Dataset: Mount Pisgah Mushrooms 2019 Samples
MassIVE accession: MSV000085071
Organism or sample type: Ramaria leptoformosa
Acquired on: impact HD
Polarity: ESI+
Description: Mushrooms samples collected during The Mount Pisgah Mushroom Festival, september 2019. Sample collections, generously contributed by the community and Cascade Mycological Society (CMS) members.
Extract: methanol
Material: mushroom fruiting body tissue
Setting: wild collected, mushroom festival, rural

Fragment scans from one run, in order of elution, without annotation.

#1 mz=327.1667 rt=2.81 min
[
[121.0486, 97]
[125.0345, 102]
[127.0600, 117]
[135.0559, 137]
[161.0737, 105]
[165.0395, 106]
[165.0550, 103]
[167.0396, 107]
[169.0787, 91]
[169.1132, 100]
[171.0941, 96]
[174.9697, 91]
[183.0430, 145]
[194.0666, 96]
[194.1064, 141]
[199.0423, 122]
[213.0442, 94]
[217.0619, 100]
[223.0745, 96]
[228.0817, 124]
[237.0189, 119]
[239.0782, 136]
[269.0902, 101]
[283.0725, 90]
[283.1374, 91]
[325.1414, 422]
[325.1980, 147]
[327.1703, 999]
]

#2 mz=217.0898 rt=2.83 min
[
[83.0183, 263]
[88.9927, 41]
[93.0395, 66]
[99.0163, 117]
[101.0314, 161]
[102.0374, 75]
[105.0411, 62]
[111.0167, 562]
[113.0337, 250]
[114.0627, 46]
[127.0513, 199]
[128.0559, 40]
[137.0355, 110]
[155.0139, 42]
[155.0481, 999]
[156.0550, 44]
[173.0602, 282]
[174.0638, 39]
[217.0878, 57]
]

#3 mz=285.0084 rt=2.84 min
[
[65.0068, 32]
[80.0186, 45]
[92.0204, 776]
[93.0229, 78]
[103.0270, 22]
[108.0173, 999]
[109.0190, 35]
[109.0722, 23]
[109.9963, 20]
[110.0335, 102]
[120.0288, 24]
[123.0571, 22]
[126.0351, 20]
[129.9927, 101]
[131.9890, 29]
[133.0760, 36]
[138.0298, 30]
[140.0102, 50]
[141.1039, 133]
[145.0789, 22]
[155.9894, 833]
[156.9919, 62]
[219.0779, 24]
[223.0311, 31]
[238.0586, 41]
[262.9155, 26]
[267.1543, 21]
[283.1392, 25]
]

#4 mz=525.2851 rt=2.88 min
[
[86.0657, 87]
[120.0569, 49]
[136.9993, 46]
[173.1098, 41]
[181.0809, 48]
[184.0539, 61]
[193.0822, 43]
[194.0636, 100]
[201.1040, 58]
[206.0809, 40]
[213.1439, 39]
[215.1243, 36]
[220.0575, 43]
[251.1429, 46]
[266.1056, 43]
[283.1426, 40]
[295.1104, 45]
[295.1379, 47]
[297.1481, 47]
[325.1548, 55]
[331.1305, 39]
[342.1230, 41]
[367.2234, 38]
[444.2004, 53]
[505.2562, 62]
[523.1868, 49]
[523.2338, 45]
[525.2856, 999]
]

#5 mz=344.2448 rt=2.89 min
[
[70.0333, 70]
[72.0489, 255]
[86.0667, 999]
[87.0701, 138]
[95.0373, 45]
[95.0562, 67]
[120.0536, 48]
[127.0090, 39]
[132.0797, 121]
[139.0516, 52]
[142.0988, 45]
[145.0778, 46]
[163.0923, 44]
[168.0612, 41]
[183.1310, 39]
[185.0862, 59]
[185.1444, 623]
[186.0566, 37]
[186.1467, 69]
[194.0637, 44]
[217.0357, 42]
[221.0887, 37]
[226.1506, 37]
[229.1412, 38]
[230.0677, 38]
[231.1536, 153]
[301.0982, 40]
[329.1435, 50]
]

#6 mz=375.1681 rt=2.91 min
[
[86.0666, 252]
[98.0315, 108]
[112.0487, 89]
[124.9970, 92]
[132.0054, 157]
[132.0779, 250]
[140.0467, 117]
[143.0104, 149]
[144.0417, 87]
[152.0475, 92]
[154.0275, 141]
[158.0953, 109]
[170.0621, 116]
[172.0388, 123]
[180.0458, 123]
[187.1251, 208]
[197.1100, 125]
[198.0574, 289]
[200.0384, 132]
[215.1207, 104]
[216.0687, 684]
[233.1326, 437]
[243.1150, 92]
[285.1294, 138]
[329.1619, 170]
[331.1393, 216]
[357.1593, 354]
[375.1684, 999]
]

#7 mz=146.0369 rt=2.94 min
[
[60.9542, 39]
[62.9490, 23]
[77.0039, 21]
[82.9572, 19]
[84.9276, 26]
[89.0094, 34]
[90.0168, 47]
[91.0248, 999]
[92.0286, 110]
[105.0403, 20]
[105.9787, 32]
[117.0312, 638]
[118.0385, 514]
[119.0414, 67]
[123.9887, 35]
[128.0237, 108]
[129.0450, 21]
[144.0231, 23]
[146.0378, 68]
]

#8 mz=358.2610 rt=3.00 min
[
[84.0162, 82]
[86.0673, 999]
[110.0435, 50]
[116.0455, 50]
[120.0530, 67]
[123.0201, 88]
[131.0261, 89]
[140.0096, 82]
[151.0177, 56]
[156.0448, 59]
[189.0718, 84]
[192.1182, 60]
[195.0731, 225]
[199.1618, 332]
[200.1670, 96]
[207.0748, 83]
[218.0645, 55]
[225.0628, 68]
[225.1144, 52]
[227.0491, 67]
[227.1591, 53]
[230.0645, 74]
[242.0825, 52]
[245.1718, 74]
[259.1519, 64]
[273.1019, 58]
[307.1141, 68]
[356.1617, 83]
]

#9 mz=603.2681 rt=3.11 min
[
[120.0578, 10]
[184.0551, 14]
[209.0318, 18]
[211.0776, 11]
[227.0430, 228]
[228.0494, 48]
[245.0551, 436]
[246.0596, 39]
[249.0464, 13]
[263.0670, 613]
[264.0710, 59]
[265.0687, 12]
[281.0770, 32]
[286.0817, 11]
[311.1722, 32]
[312.1675, 13]
[327.1333, 13]
[329.1839, 13]
[415.1571, 999]
[416.1611, 163]
[417.1592, 49]
[419.1527, 12]
[433.1668, 39]
[434.1711, 11]
[600.2862, 18]
[601.2881, 14]
[601.3328, 18]
]

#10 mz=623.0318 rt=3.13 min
[
[269.9247, 41]
[289.9312, 67]
[331.9445, 90]
[351.9502, 99]
[373.9568, 38]
[393.9630, 171]
[395.9580, 38]
[413.9707, 114]
[415.9675, 105]
[455.9837, 163]
[457.9796, 58]
[475.9893, 192]
[477.9849, 337]
[540.0035, 843]
[541.0077, 92]
[558.0145, 278]
[623.0315, 999]
]

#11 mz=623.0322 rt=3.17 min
[
[289.9323, 35]
[331.9436, 74]
[351.9489, 46]
[353.9457, 39]
[393.9634, 133]
[413.9716, 90]
[415.9670, 83]
[455.9812, 149]
[457.9771, 55]
[475.9883, 164]
[477.9852, 289]
[540.0040, 698]
[541.0064, 81]
[558.0131, 270]
[623.0308, 999]
]

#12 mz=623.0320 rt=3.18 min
[
[289.9304, 55]
[329.9478, 41]
[331.9453, 85]
[351.9513, 69]
[353.9460, 40]
[393.9638, 173]
[413.9707, 108]
[415.9652, 96]
[455.9811, 178]
[457.9800, 41]
[475.9900, 151]
[477.9850, 295]
[478.9878, 35]
[540.0042, 796]
[541.0090, 89]
[558.0160, 203]
[623.0312, 999]
]

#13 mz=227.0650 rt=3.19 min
[
[91.0247, 21]
[95.0568, 13]
[117.0430, 18]
[140.0249, 171]
[141.0295, 16]
[145.0780, 22]
[149.0720, 10]
[163.0926, 11]
[167.0393, 999]
[168.0429, 93]
[171.0115, 12]
[185.0517, 579]
[186.0538, 31]
[191.0872, 11]
[209.0288, 13]
[213.0513, 10]
[214.0508, 11]
[227.0629, 19]
]

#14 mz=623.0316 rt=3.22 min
[
[289.9321, 39]
[331.9433, 93]
[351.9508, 69]
[393.9643, 157]
[395.9615, 35]
[413.9695, 95]
[415.9675, 87]
[455.9825, 165]
[457.9766, 44]
[475.9893, 166]
[477.9847, 288]
[478.9833, 41]
[540.0032, 807]
[541.0063, 74]
[558.0161, 249]
[623.0317, 999]
]

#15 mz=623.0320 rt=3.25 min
[
[289.9309, 47]
[331.9439, 72]
[351.9503, 70]
[353.9477, 41]
[373.9569, 39]
[393.9628, 166]
[413.9707, 85]
[415.9661, 104]
[455.9818, 138]
[457.9770, 43]
[475.9895, 158]
[477.9847, 287]
[478.9818, 38]
[540.0038, 836]
[541.0072, 84]
[558.0135, 230]
[623.0317, 999]
]

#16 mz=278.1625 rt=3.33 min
[
[91.0245, 19]
[93.0422, 18]
[95.0571, 17]
[103.0285, 20]
[105.0421, 29]
[112.0864, 14]
[117.0428, 15]
[118.0389, 19]
[119.0458, 63]
[120.0545, 135]
[121.0592, 19]
[130.0409, 39]
[130.0992, 10]
[131.0285, 11]
[132.0569, 14]
[143.0492, 14]
[144.0556, 36]
[147.0943, 15]
[148.9971, 13]
[166.0649, 13]
[204.1557, 26]
[214.1409, 173]
[215.1455, 19]
[218.0890, 15]
[232.1535, 999]
[233.1571, 118]
[276.1693, 11]
[278.1627, 37]
]

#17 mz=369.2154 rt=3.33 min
[
[100.9447, 53]
[137.0371, 31]
[140.0478, 47]
[143.0634, 42]
[147.0555, 40]
[165.0698, 32]
[173.0757, 87]
[175.0885, 54]
[179.0890, 37]
[183.0958, 39]
[184.0547, 71]
[195.0968, 31]
[208.1169, 46]
[209.1115, 51]
[215.0918, 38]
[221.0541, 52]
[236.1174, 38]
[237.0642, 38]
[237.1539, 54]
[244.1158, 35]
[245.1420, 34]
[254.1234, 47]
[307.0787, 47]
[340.1653, 35]
[349.1897, 64]
[352.9353, 37]
[367.2014, 392]
[369.2146, 999]
]

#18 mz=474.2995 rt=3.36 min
[
[81.0403, 86]
[97.0368, 68]
[116.0469, 60]
[123.0575, 76]
[125.0710, 63]
[126.0296, 64]
[132.0405, 102]
[136.9974, 102]
[144.0427, 162]
[162.0547, 664]
[163.0580, 89]
[195.0962, 64]
[211.1293, 83]
[213.1087, 78]
[227.1304, 82]
[243.1225, 79]
[248.1476, 63]
[265.1413, 70]
[268.1378, 70]
[283.1534, 84]
[307.2162, 76]
[312.1642, 91]
[437.2618, 95]
[456.2936, 177]
[457.2962, 95]
[471.2183, 201]
[472.2329, 116]
[474.3018, 999]
]

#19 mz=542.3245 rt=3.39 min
[
[125.0679, 67]
[127.0067, 276]
[145.0215, 130]
[159.0694, 65]
[184.0531, 163]
[185.0802, 419]
[186.0839, 165]
[187.0855, 78]
[277.0809, 85]
[281.1191, 80]
[293.1969, 119]
[311.1272, 61]
[321.1316, 62]
[339.1382, 60]
[404.2441, 73]
[419.2308, 58]
[421.2473, 180]
[422.2515, 81]
[437.2420, 791]
[438.2523, 102]
[496.3175, 496]
[497.3178, 146]
[498.3306, 999]
[499.3372, 287]
[500.3379, 93]
[525.2434, 97]
[539.2737, 99]
[540.2959, 82]
]

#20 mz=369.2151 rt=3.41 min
[
[81.0388, 37]
[93.0401, 33]
[95.0207, 33]
[98.0675, 52]
[107.0633, 43]
[109.0375, 43]
[119.0586, 36]
[145.0775, 41]
[150.0738, 36]
[153.0686, 47]
[163.0920, 53]
[168.1522, 51]
[177.0325, 35]
[180.0851, 36]
[185.1122, 61]
[197.1148, 36]
[222.1005, 38]
[226.1291, 38]
[241.0516, 36]
[248.0791, 39]
[268.1425, 34]
[289.1350, 33]
[307.1787, 36]
[309.1479, 54]
[351.2017, 47]
[367.2011, 432]
[367.2507, 38]
[369.2153, 999]
]

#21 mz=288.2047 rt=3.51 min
[
[84.9981, 999]
[85.9995, 42]
[91.0244, 36]
[95.0534, 31]
[107.0209, 28]
[109.0743, 47]
[110.9490, 28]
[113.0313, 28]
[117.0445, 30]
[127.0065, 50]
[129.0525, 28]
[140.0099, 60]
[141.0012, 30]
[144.0785, 141]
[163.0923, 54]
[167.0166, 39]
[169.0817, 31]
[185.0771, 32]
[188.1046, 40]
[210.8749, 29]
[229.1263, 54]
[233.1019, 28]
[288.2034, 142]
]

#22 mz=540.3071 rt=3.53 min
[
[95.0289, 67]
[120.0542, 78]
[127.0082, 121]
[140.0464, 103]
[157.0800, 71]
[167.1264, 72]
[175.0887, 89]
[184.0555, 151]
[185.0766, 89]
[211.0845, 65]
[275.1876, 85]
[281.1571, 81]
[293.1982, 104]
[311.1682, 94]
[360.1763, 71]
[395.1779, 96]
[399.2296, 210]
[437.2416, 999]
[438.2475, 264]
[439.2585, 78]
[453.2392, 119]
[496.3198, 668]
[497.3231, 240]
[498.3270, 196]
[499.3304, 71]
[537.2758, 93]
[537.3379, 102]
[540.3016, 115]
]

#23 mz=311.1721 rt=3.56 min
[
[81.0416, 37]
[93.0413, 85]
[107.0600, 52]
[109.0736, 44]
[119.0591, 50]
[133.0795, 57]
[135.0941, 55]
[147.0549, 46]
[156.0589, 32]
[161.1126, 32]
[168.0566, 37]
[171.0965, 45]
[180.0080, 32]
[182.0785, 32]
[184.0524, 67]
[189.0636, 54]
[194.0641, 438]
[195.0720, 472]
[196.0770, 44]
[207.0740, 118]
[221.0905, 58]
[229.0650, 39]
[261.0809, 35]
[289.0880, 36]
[294.1363, 72]
[309.1473, 999]
[309.2108, 41]
[311.1699, 399]
]

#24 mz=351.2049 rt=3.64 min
[
[98.0322, 99]
[105.0405, 54]
[123.0914, 71]
[131.0625, 112]
[133.0767, 43]
[143.0629, 80]
[148.9899, 39]
[154.9781, 52]
[157.0784, 39]
[163.0489, 41]
[167.0126, 41]
[171.0934, 42]
[184.0531, 36]
[189.0218, 36]
[191.0874, 52]
[193.1027, 56]
[199.1277, 52]
[201.1073, 56]
[218.0226, 42]
[225.1073, 42]
[251.1099, 51]
[320.2086, 122]
[321.2128, 36]
[331.1748, 39]
[333.1683, 48]
[334.2030, 42]
[349.1909, 180]
[351.2042, 999]
]

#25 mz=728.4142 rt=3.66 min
[
[112.0858, 47]
[136.9997, 41]
[184.0519, 61]
[194.0624, 361]
[223.0912, 40]
[237.1104, 40]
[263.1239, 39]
[265.1427, 70]
[282.1678, 235]
[283.1688, 41]
[313.1900, 51]
[351.2000, 59]
[411.2078, 66]
[417.1826, 150]
[418.1933, 124]
[486.2804, 70]
[504.2914, 124]
[505.2961, 39]
[554.2848, 104]
[592.3969, 41]
[612.3260, 57]
[613.3372, 43]
[708.3990, 45]
[710.3991, 164]
[711.4098, 121]
[712.4135, 45]
[726.3992, 340]
[728.4144, 999]
]

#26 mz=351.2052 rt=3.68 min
[
[105.0408, 28]
[111.0542, 28]
[133.0746, 26]
[143.0614, 23]
[157.0089, 15]
[157.0766, 21]
[161.1103, 28]
[166.0262, 15]
[191.0651, 18]
[193.0770, 20]
[223.1313, 17]
[230.1182, 17]
[245.0557, 17]
[250.0685, 19]
[251.0600, 17]
[263.1430, 19]
[264.0735, 18]
[265.1384, 15]
[267.0539, 16]
[291.1452, 18]
[309.1626, 19]
[313.9352, 16]
[333.1938, 29]
[337.1415, 16]
[349.1101, 22]
[349.1603, 28]
[349.1903, 76]
[351.2045, 999]
]

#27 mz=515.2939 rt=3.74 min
[
[86.0659, 30]
[95.0573, 39]
[168.1533, 47]
[184.0545, 57]
[203.0376, 34]
[223.0856, 32]
[295.1163, 38]
[297.1715, 42]
[323.1032, 28]
[341.2749, 28]
[357.1923, 28]
[369.1926, 39]
[387.2074, 253]
[388.2125, 47]
[421.2320, 31]
[451.2704, 50]
[453.2998, 61]
[455.2292, 32]
[471.3013, 32]
[473.2857, 28]
[479.2661, 33]
[495.2713, 85]
[497.2797, 135]
[498.2855, 57]
[499.2891, 40]
[512.2639, 64]
[513.2778, 974]
[515.2936, 999]
]

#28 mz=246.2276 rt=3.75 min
[
[70.0337, 45]
[88.0459, 116]
[98.9573, 8]
[102.0626, 74]
[103.0675, 9]
[105.0431, 9]
[106.0592, 107]
[109.0724, 8]
[118.0380, 8]
[119.0607, 10]
[143.9711, 9]
[145.0776, 8]
[149.0716, 9]
[153.0430, 8]
[163.1233, 10]
[180.1534, 13]
[184.1843, 22]
[202.1978, 56]
[228.2160, 199]
[229.2192, 18]
[244.1922, 12]
[246.2273, 999]
]

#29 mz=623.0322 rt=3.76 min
[
[331.9448, 85]
[351.9508, 58]
[393.9637, 155]
[413.9727, 101]
[415.9654, 101]
[455.9831, 145]
[457.9787, 40]
[475.9895, 172]
[477.9844, 308]
[478.9771, 37]
[540.0048, 786]
[541.0057, 98]
[558.0154, 269]
[623.0317, 999]
]

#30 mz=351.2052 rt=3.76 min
[
[120.0568, 76]
[121.0743, 39]
[145.0780, 41]
[149.0677, 39]
[161.0742, 98]
[163.0897, 32]
[177.0708, 45]
[181.0663, 33]
[184.0534, 60]
[203.0882, 36]
[209.1141, 54]
[211.0449, 33]
[233.1012, 32]
[243.0708, 32]
[247.0662, 44]
[259.1070, 65]
[261.0884, 76]
[291.1424, 32]
[321.1678, 34]
[333.1913, 47]
[349.1878, 757]
[351.2051, 999]
]

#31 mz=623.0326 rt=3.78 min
[
[289.9325, 57]
[331.9432, 94]
[351.9503, 69]
[353.9442, 49]
[393.9624, 163]
[413.9720, 108]
[415.9666, 105]
[455.9822, 167]
[457.9788, 59]
[475.9895, 180]
[477.9857, 297]
[540.0043, 825]
[541.0058, 93]
[558.0151, 251]
[623.0321, 999]
]

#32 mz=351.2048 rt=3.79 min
[
[81.0394, 64]
[91.0270, 55]
[99.0157, 35]
[105.0428, 48]
[109.0741, 32]
[123.0525, 29]
[127.0045, 36]
[130.9767, 26]
[135.0943, 45]
[157.0789, 54]
[181.0650, 28]
[185.0797, 36]
[187.1292, 27]
[190.0360, 39]
[195.1042, 29]
[203.1272, 31]
[235.1167, 39]
[247.1290, 50]
[250.1466, 29]
[259.1038, 34]
[263.1460, 49]
[291.9242, 28]
[293.1298, 32]
[331.1906, 27]
[333.1989, 33]
[349.1862, 274]
[351.2044, 999]
]

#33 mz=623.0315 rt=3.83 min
[
[277.2034, 43]
[289.9317, 48]
[331.9429, 76]
[351.9527, 47]
[353.2205, 62]
[353.9438, 40]
[393.9641, 173]
[413.9702, 97]
[415.9656, 91]
[455.9822, 140]
[457.9798, 45]
[475.9881, 180]
[477.9841, 313]
[540.0044, 810]
[541.0070, 100]
[558.0150, 292]
[623.0322, 999]
]

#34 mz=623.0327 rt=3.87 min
[
[289.9324, 43]
[331.9437, 90]
[351.9497, 68]
[393.9637, 161]
[413.9710, 108]
[415.9661, 140]
[455.9833, 175]
[457.9796, 41]
[475.9902, 180]
[477.9849, 284]
[540.0043, 779]
[541.0065, 97]
[558.0145, 316]
[559.0162, 41]
[623.0308, 999]
]

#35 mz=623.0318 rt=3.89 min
[
[331.9432, 74]
[351.9511, 62]
[393.9621, 145]
[395.9578, 37]
[413.9713, 98]
[415.9648, 114]
[455.9838, 134]
[457.9761, 48]
[475.9908, 161]
[477.9839, 282]
[540.0035, 835]
[541.0051, 106]
[558.0159, 274]
[623.0318, 999]
]

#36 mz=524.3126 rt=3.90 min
[
[109.0748, 86]
[113.0698, 68]
[127.0076, 370]
[129.0014, 51]
[145.0197, 196]
[161.1115, 81]
[167.0486, 54]
[171.0954, 53]
[179.0897, 95]
[184.0541, 179]
[185.0783, 379]
[186.0814, 99]
[217.0992, 52]
[241.1380, 58]
[281.1751, 59]
[298.9982, 55]
[299.1902, 67]
[317.1958, 51]
[369.2090, 50]
[403.2367, 69]
[421.2473, 375]
[422.2496, 147]
[480.3209, 999]
[481.3207, 303]
[482.3165, 106]
[521.3311, 71]
[522.2353, 60]
[524.3140, 64]
]

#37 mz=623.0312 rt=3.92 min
[
[287.9356, 46]
[289.9309, 56]
[290.9161, 44]
[329.9485, 50]
[331.9435, 123]
[351.9524, 74]
[373.9572, 41]
[393.9629, 199]
[395.9611, 37]
[413.9703, 110]
[415.9654, 118]
[455.9845, 155]
[457.9779, 46]
[475.9878, 172]
[477.9866, 273]
[478.9831, 42]
[540.0042, 873]
[541.0066, 90]
[558.0151, 261]
[623.0319, 999]
]

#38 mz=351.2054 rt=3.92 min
[
[95.0572, 24]
[106.0364, 22]
[119.0585, 28]
[121.0382, 22]
[133.0731, 30]
[151.0506, 21]
[209.0602, 21]
[213.1069, 25]
[217.0686, 19]
[235.1249, 21]
[247.0769, 19]
[285.0905, 25]
[321.1510, 24]
[333.1946, 48]
[334.1907, 25]
[349.1898, 177]
[351.2053, 999]
]

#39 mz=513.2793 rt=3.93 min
[
[135.0928, 22]
[137.0343, 31]
[184.0552, 75]
[229.0699, 35]
[349.2268, 41]
[369.1934, 62]
[371.2428, 28]
[385.1847, 79]
[387.2086, 219]
[388.2133, 64]
[389.2242, 143]
[390.2255, 42]
[403.2017, 35]
[409.2525, 22]
[455.2379, 26]
[477.2516, 22]
[480.2507, 25]
[483.2649, 24]
[493.1956, 24]
[493.2421, 23]
[495.2676, 48]
[497.2844, 76]
[499.3242, 22]
[510.2888, 27]
[511.2048, 34]
[511.2602, 306]
[511.3237, 107]
[513.2792, 999]
]

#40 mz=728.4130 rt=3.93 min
[
[136.9997, 22]
[184.0536, 72]
[185.0587, 13]
[194.0626, 191]
[208.0769, 8]
[265.1462, 13]
[275.1902, 15]
[282.1695, 10]
[293.1997, 64]
[303.1132, 9]
[321.1221, 8]
[351.2026, 9]
[385.1797, 9]
[418.1897, 45]
[419.1985, 19]
[429.2171, 20]
[430.2259, 11]
[447.2312, 22]
[504.2906, 102]
[505.2962, 44]
[518.3079, 13]
[575.3715, 9]
[592.3970, 49]
[593.3984, 13]
[725.3972, 10]
[726.3942, 22]
[726.4605, 10]
[728.4128, 999]
]

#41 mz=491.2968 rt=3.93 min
[
[95.0563, 552]
[99.0535, 655]
[109.0395, 495]
[111.0541, 384]
[121.0765, 704]
[123.0938, 755]
[133.0783, 585]
[145.0775, 401]
[161.0746, 501]
[163.0553, 495]
[165.1062, 552]
[175.1262, 401]
[184.0554, 718]
[189.0706, 653]
[191.0891, 387]
[209.1157, 406]
[213.1136, 441]
[217.1046, 411]
[231.1195, 420]
[259.1204, 444]
[287.1873, 550]
[347.2107, 574]
[349.2304, 999]
[351.1821, 379]
[355.1738, 379]
[489.2634, 417]
[489.2936, 458]
[491.2991, 539]
]

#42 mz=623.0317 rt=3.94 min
[
[289.9301, 54]
[331.9437, 105]
[333.9385, 42]
[351.9516, 99]
[393.9631, 180]
[395.9584, 50]
[413.9711, 136]
[415.9652, 116]
[455.9834, 164]
[457.9772, 63]
[475.9888, 209]
[477.9849, 327]
[478.9842, 40]
[540.0044, 891]
[541.0070, 100]
[558.0156, 268]
[623.0314, 999]
]

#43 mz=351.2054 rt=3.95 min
[
[84.9974, 37]
[145.0787, 36]
[171.0952, 43]
[184.0588, 55]
[195.0965, 37]
[205.1131, 48]
[221.0948, 64]
[231.1203, 37]
[249.1316, 36]
[334.1879, 44]
[349.1896, 292]
[351.2055, 999]
]

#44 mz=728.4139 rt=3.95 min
[
[129.1166, 13]
[136.9984, 23]
[184.0543, 45]
[194.0618, 239]
[195.0664, 16]
[264.1561, 12]
[265.1393, 30]
[293.1982, 47]
[303.1198, 12]
[351.2041, 20]
[364.1421, 11]
[397.2516, 13]
[417.1819, 20]
[418.1917, 24]
[429.2215, 22]
[497.2927, 15]
[499.2994, 11]
[504.2925, 63]
[505.2946, 34]
[513.2796, 23]
[518.3138, 35]
[519.3086, 14]
[592.3976, 39]
[593.3999, 13]
[725.4086, 18]
[725.4540, 15]
[726.3959, 44]
[728.4135, 999]
]

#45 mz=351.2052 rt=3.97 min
[
[95.0577, 22]
[98.9483, 23]
[105.0418, 24]
[109.0354, 23]
[109.0722, 26]
[127.0091, 30]
[137.0012, 27]
[139.0900, 23]
[143.0613, 26]
[145.0247, 28]
[145.0764, 23]
[146.0824, 23]
[177.0711, 29]
[181.0825, 27]
[184.0542, 31]
[191.0856, 26]
[207.1310, 25]
[223.0846, 23]
[229.0305, 32]
[231.0719, 31]
[251.1162, 45]
[260.1047, 20]
[291.1452, 39]
[308.2156, 30]
[333.1686, 75]
[335.2136, 25]
[349.1886, 184]
[351.2043, 999]
]

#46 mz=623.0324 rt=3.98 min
[
[289.9301, 46]
[291.9267, 37]
[331.9413, 84]
[351.9503, 53]
[393.9630, 173]
[413.9706, 82]
[415.9650, 113]
[455.9826, 155]
[457.9791, 52]
[475.9888, 170]
[477.9859, 286]
[540.0037, 858]
[541.0070, 101]
[558.0154, 273]
[623.0320, 999]
]

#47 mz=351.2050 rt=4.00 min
[
[109.0741, 38]
[119.0586, 62]
[150.0262, 48]
[157.0786, 222]
[161.1107, 44]
[165.1055, 47]
[168.0429, 38]
[169.0789, 44]
[182.0877, 39]
[193.0831, 40]
[195.0799, 39]
[229.9053, 50]
[230.0678, 42]
[234.1293, 53]
[247.0676, 41]
[249.1319, 40]
[251.1637, 51]
[265.1440, 36]
[295.1375, 41]
[332.2463, 40]
[349.1900, 355]
[351.2040, 999]
]

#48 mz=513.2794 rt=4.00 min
[
[95.0555, 12]
[161.0716, 13]
[184.0559, 35]
[204.0915, 11]
[229.0663, 11]
[247.0698, 15]
[295.2130, 12]
[327.1494, 12]
[341.1981, 35]
[351.1768, 16]
[369.1944, 85]
[370.1958, 21]
[385.1936, 17]
[387.2067, 340]
[388.2104, 64]
[389.2214, 39]
[390.2227, 13]
[403.1982, 31]
[405.2103, 21]
[455.2288, 12]
[476.2875, 11]
[495.2686, 28]
[497.2842, 73]
[498.2832, 23]
[510.2455, 12]
[510.3016, 20]
[511.2633, 229]
[513.2796, 999]
]

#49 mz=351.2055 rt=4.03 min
[
[79.0225, 28]
[95.0554, 28]
[105.0418, 39]
[135.0921, 29]
[142.0552, 40]
[155.0633, 24]
[157.0785, 238]
[158.0826, 41]
[158.9754, 24]
[167.0629, 24]
[183.0978, 26]
[184.0552, 34]
[193.1048, 35]
[194.0890, 24]
[209.1147, 39]
[231.0860, 24]
[236.1201, 24]
[241.1184, 28]
[251.1571, 24]
[252.1691, 29]
[257.0932, 24]
[259.1114, 25]
[267.1120, 26]
[269.0935, 42]
[291.1440, 26]
[333.1674, 39]
[349.1889, 397]
[351.2045, 999]
]

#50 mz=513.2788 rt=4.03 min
[
[99.0522, 10]
[124.9738, 7]
[167.0475, 7]
[184.0540, 23]
[217.0649, 7]
[255.1019, 7]
[341.2006, 23]
[349.2278, 9]
[350.2355, 9]
[353.2188, 14]
[369.1923, 74]
[370.1950, 10]
[385.1870, 13]
[387.2059, 348]
[388.2103, 77]
[389.2198, 37]
[390.2232, 11]
[403.1991, 24]
[405.2162, 11]
[455.2378, 13]
[457.2417, 8]
[494.2523, 8]
[495.2697, 22]
[496.2630, 9]
[497.2827, 14]
[510.2741, 13]
[511.2653, 109]
[513.2787, 999]
]

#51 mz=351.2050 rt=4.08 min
[
[105.0452, 50]
[109.0723, 47]
[119.0604, 33]
[133.0788, 49]
[148.0595, 30]
[151.0546, 30]
[159.0959, 61]
[205.0483, 35]
[211.1287, 37]
[305.1579, 59]
[315.1492, 37]
[333.1642, 158]
[334.1673, 42]
[335.2135, 34]
[349.1897, 487]
[351.2047, 999]
]
